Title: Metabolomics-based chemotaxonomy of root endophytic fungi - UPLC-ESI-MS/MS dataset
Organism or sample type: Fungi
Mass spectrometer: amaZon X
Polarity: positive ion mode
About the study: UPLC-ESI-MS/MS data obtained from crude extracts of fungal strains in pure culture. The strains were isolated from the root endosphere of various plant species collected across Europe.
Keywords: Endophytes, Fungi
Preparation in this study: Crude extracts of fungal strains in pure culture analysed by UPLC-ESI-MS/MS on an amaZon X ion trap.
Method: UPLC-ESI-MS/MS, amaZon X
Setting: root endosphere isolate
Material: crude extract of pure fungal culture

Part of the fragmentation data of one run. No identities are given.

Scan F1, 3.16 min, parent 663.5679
335.0578 11
336.1465 10
447.8030 10
466.1739 10
495.0171 10
495.2702 25
496.2492 25
497.2312 21
536.0748 11
549.2059 12
551.2531 82
551.4172 9
552.1745 31
601.2405 9
607.3281 100
608.3431 46
608.8705 9
620.8389 11
625.0842 10
628.9918 17
645.1871 14
652.7418 10

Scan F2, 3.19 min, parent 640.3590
196.0446 94
214.1222 65
316.0847 40
382.9910 40
427.1950 47
463.7094 43
464.2094 50
491.4071 42
495.1288 43
526.9864 76
559.1771 58
593.2472 47
595.0024 57
596.1598 54
603.2094 49
604.0076 54
607.6564 46
620.2407 61
621.9832 100
622.7125 75
630.8968 46
632.5797 46

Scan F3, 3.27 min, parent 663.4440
334.2051 8
355.8343 6
399.9601 6
460.1481 7
495.3358 9
496.2952 11
497.1255 11
514.1168 7
530.3033 7
549.2840 17
551.3125 100
552.2436 36
583.8376 11
588.0331 8
607.2896 88
607.8208 11
608.3065 17
615.7512 6
620.5236 6
627.4940 7
627.8415 7
643.9819 8

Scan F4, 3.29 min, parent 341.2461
109.1179 40
123.0637 27
188.1156 26
199.1469 27
210.1154 17
225.1781 17
265.2831 36
267.1363 39
270.8656 22
280.1376 32
283.3030 17
285.1539 21
287.1786 31
294.0221 25
308.8029 20
309.8983 17
311.9594 20
314.8390 47
322.1122 100
323.1396 25
323.9590 22
325.1364 30

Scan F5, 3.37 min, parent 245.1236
100.8968 16
120.1226 90
148.8343 19
160.9657 8
165.9592 11
167.9278 21
173.0532 16
184.9278 8
185.1192 15
186.2113 12
197.9904 29
199.0440 34
199.2458 37
208.7742 49
215.1312 55
216.1533 8
217.1828 18
220.2798 12
225.9278 11
226.1435 15
227.0564 100
227.9908 13

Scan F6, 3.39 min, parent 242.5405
101.0531 16
130.1142 22
135.0436 53
165.0215 52
167.1764 19
196.9880 21
213.1780 72
214.9905 36
223.1370 100
225.0218 53
226.9588 62

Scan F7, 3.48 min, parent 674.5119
536.0831 5
558.0013 7
564.0413 22
565.0227 5
574.0255 5
585.0278 6
587.0187 10
587.9862 5
592.0047 6
601.9828 12
603.0016 50
604.0151 16
610.0217 11
620.0011 19
621.0009 7
637.0372 5
638.0227 90
638.9943 54
640.0153 10
655.9974 100
656.9832 37
658.0041 6

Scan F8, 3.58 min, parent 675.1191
346.9841 37
382.2721 32
430.0217 32
485.1690 26
500.1158 25
500.7792 36
513.8673 34
602.8833 49
603.9554 43
611.8362 28
621.0541 25
629.0845 39
637.9690 94
638.9565 70
640.0980 40
649.3344 24
655.0861 31
655.9394 71
656.4671 47
656.9587 100
657.9429 61
668.1472 30

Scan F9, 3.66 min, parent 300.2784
114.9284 5
123.1425 25
123.9284 10
163.9908 6
180.0220 6
213.9933 6
216.0911 79
217.1651 12
227.1154 9
244.1156 7
247.9595 7
254.9283 9
263.1523 10
267.2094 9
268.0844 11
270.9678 26
273.8720 6
281.0525 10
281.1991 6
282.0416 100
283.0115 76
286.2094 11

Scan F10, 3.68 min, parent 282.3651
111.1093 15
114.0547 8
121.1112 8
123.1412 8
128.1631 9
135.0556 30
149.1277 21
151.1705 8
163.0309 10
164.9593 7
177.1269 14
181.1283 7
184.1787 8
191.1089 13
245.1381 7
246.0292 6
247.2311 97
248.2572 9
262.9555 11
263.2849 7
264.1417 9
265.1964 100

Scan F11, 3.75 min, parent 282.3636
109.0349 16
121.0975 13
123.1000 8
125.0164 7
135.0870 16
137.1635 6
141.0218 6
142.1112 10
149.0430 17
156.0662 14
163.1447 26
174.9977 12
177.1278 22
178.0842 6
179.1279 12
191.1521 7
195.1359 13
247.2253 96
248.2070 17
263.2155 13
265.2042 100
266.1226 7

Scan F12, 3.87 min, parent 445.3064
133.0692 100
145.0323 54
151.0061 20
176.8832 31
177.1228 61
189.0742 27
195.0399 36
207.0285 27
208.0708 27
215.0363 70
217.0078 24
240.0580 21
251.1134 97
295.0544 34
301.0605 21
339.0168 21
357.1684 65
383.0478 28
401.1506 63
427.2523 20
428.2164 27
429.0887 20

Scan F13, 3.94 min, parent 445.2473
133.0706 95
177.1240 51
189.0564 65
207.0691 43
215.0722 100
251.0644 69
306.1781 37
316.0532 41
322.9009 45
331.1269 41
357.1342 38
393.0496 41
397.0532 38
398.0629 39
400.0449 39
401.0752 73
414.0532 62
426.0006 48
427.1966 80
428.4041 38
429.0953 92
439.0248 74

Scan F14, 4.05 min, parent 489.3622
145.0703 35
171.0659 15
176.0217 12
177.0935 68
188.9884 18
195.0280 15
215.0226 49
220.9274 15
239.0819 48
251.0756 13
283.0877 68
295.0815 45
383.0273 12
401.1597 53
426.0943 13
445.2259 100
446.2450 14
465.8452 15
467.4897 17
470.1928 12
471.1635 32
472.0829 12

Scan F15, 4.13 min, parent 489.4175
177.0106 100
188.9183 62
239.1531 64
259.0220 42
265.1163 43
279.2024 32
283.1307 84
295.0928 85
308.0222 31
313.1262 38
339.1095 53
346.9280 37
388.1760 36
401.0547 64
401.2182 62
442.9281 35
445.1103 43
470.1538 61
471.0279 48
471.9746 47
473.2056 43
486.8669 32

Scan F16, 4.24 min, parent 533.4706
177.0665 77
188.9939 50
195.0582 23
215.0750 45
239.1269 67
251.1349 63
269.2545 17
283.1147 48
295.0484 29
327.1487 47
339.1219 63
358.2030 22
383.1057 39
427.1382 18
445.2234 65
472.0952 24
489.2310 100
490.2047 17
506.3905 18
514.0463 28
515.0787 59
516.9702 26

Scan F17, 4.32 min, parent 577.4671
171.1197 11
177.0662 50
189.1022 27
215.0616 63
221.0089 16
233.0175 10
239.0781 35
259.0397 10
283.1336 20
295.1129 46
296.1158 11
339.1184 31
367.2611 11
383.0960 33
415.1866 10
427.2149 27
445.2297 40
489.1956 100
490.3929 11
515.2033 11
533.2202 84
559.1973 21

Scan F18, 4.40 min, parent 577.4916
177.0528 100
190.9310 16
214.9827 20
221.0871 37
239.0436 67
251.0509 29
265.0512 18
283.1591 78
295.1161 29
327.1233 25
339.0948 45
371.2734 22
383.1280 48
427.2234 22
489.2105 36
515.2145 25
517.3025 23
533.2121 71
557.9835 17
559.2220 54
560.2073 28
561.2762 19

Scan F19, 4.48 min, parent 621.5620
177.0110 100
215.0703 44
221.0574 24
239.0231 44
265.0862 29
283.1417 49
334.9909 23
376.0217 25
383.1791 38
416.2843 23
422.1780 25
430.0531 24
448.9907 30
489.1539 22
500.8264 22
515.2852 23
533.1810 29
577.1577 77
577.3051 44
577.6819 25
602.0970 23
603.2372 100

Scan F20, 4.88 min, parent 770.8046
343.0701 12
449.1143 23
450.1371 7
451.1180 5
665.4054 6
668.7157 4
733.0109 6
734.0646 5
735.0832 7
751.0790 7
751.9901 8
753.3228 100
754.2681 27

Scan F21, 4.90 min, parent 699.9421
346.0044 7
377.9284 5
380.0392 4
439.0765 10
457.0769 25
458.0158 6
510.8785 6
530.9010 5
566.8297 6
568.9032 5
582.9827 16
583.9977 65
585.0023 87
585.9967 32
587.0278 18
679.8674 100
680.8630 42
681.8055 88
682.8472 21

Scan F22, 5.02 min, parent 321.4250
113.0459 4
150.9935 15
207.0591 17
215.0174 8
227.0144 6
243.0322 12
244.0145 6
256.9905 5
259.0210 6
271.0046 83
271.9930 12
285.0377 5
289.0025 100
289.9855 19
303.0023 42

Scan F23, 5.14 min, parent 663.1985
343.0054 100
344.0276 16
495.2440 5
551.2248 8
607.2487 10

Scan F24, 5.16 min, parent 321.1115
150.9788 5
207.0232 20
242.9732 5
248.1051 6
250.9529 26
252.0238 7
257.1144 8
270.9919 26
275.0151 73
276.1096 15
283.1814 6
285.0598 6
286.8475 4
289.0129 34
289.9982 8
301.0732 19
303.0306 100
304.0432 14

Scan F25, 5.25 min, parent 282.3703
107.1038 12
121.1243 11
135.1485 20
143.1074 9
149.1140 12
156.9598 11
163.1031 7
177.1039 10
181.0926 13
191.0751 9
196.1901 6
209.0859 13
211.1431 6
227.0559 6
247.1911 100
248.1853 7
253.0618 13
257.9280 6
263.1086 16
264.0739 7
265.2079 80
266.1814 10

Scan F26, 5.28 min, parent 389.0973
190.0845 25
241.0845 16
245.0787 16
249.1107 25
270.1779 15
271.0757 19
280.9909 15
289.0205 16
327.2510 17
329.2094 18
343.1046 28
354.0454 25
356.0145 16
358.1734 20
359.1282 29
365.9555 22
369.1833 98
370.0591 33
371.0851 100
372.0634 28
373.0761 76
381.0444 28

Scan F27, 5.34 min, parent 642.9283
315.0101 10
503.0141 10
504.0697 11
519.0364 13
532.0350 36
533.0161 11
555.0076 12
568.0417 9
570.0519 18
571.0198 74
572.0297 24
578.0433 13
588.0023 18
589.0449 13
606.0204 52
607.0084 69
608.0031 14
609.0472 16
623.1547 25
624.0106 100
624.9995 35
627.0212 10

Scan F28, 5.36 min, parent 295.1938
151.0424 11
259.0569 100
260.0795 10
277.0287 59
278.0577 6

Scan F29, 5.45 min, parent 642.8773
305.1812 23
333.1398 51
334.1017 19
359.1739 17
428.1324 12
488.1219 15
518.9150 11
525.0029 14
532.0220 21
570.9564 20
597.1694 12
598.0438 14
605.0526 11
606.0233 18
607.0109 35
607.9861 32
608.9814 11
615.7737 11
623.1146 98
623.2583 11
624.1060 100
625.0341 53

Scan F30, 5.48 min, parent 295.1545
150.9925 17
159.1761 5
176.9222 4
229.1367 6
230.9997 10
235.0795 5
240.9819 5
257.0581 8
259.0463 100
259.9690 6
263.0016 5
267.1226 5
275.1479 18
277.0818 73
277.9944 8
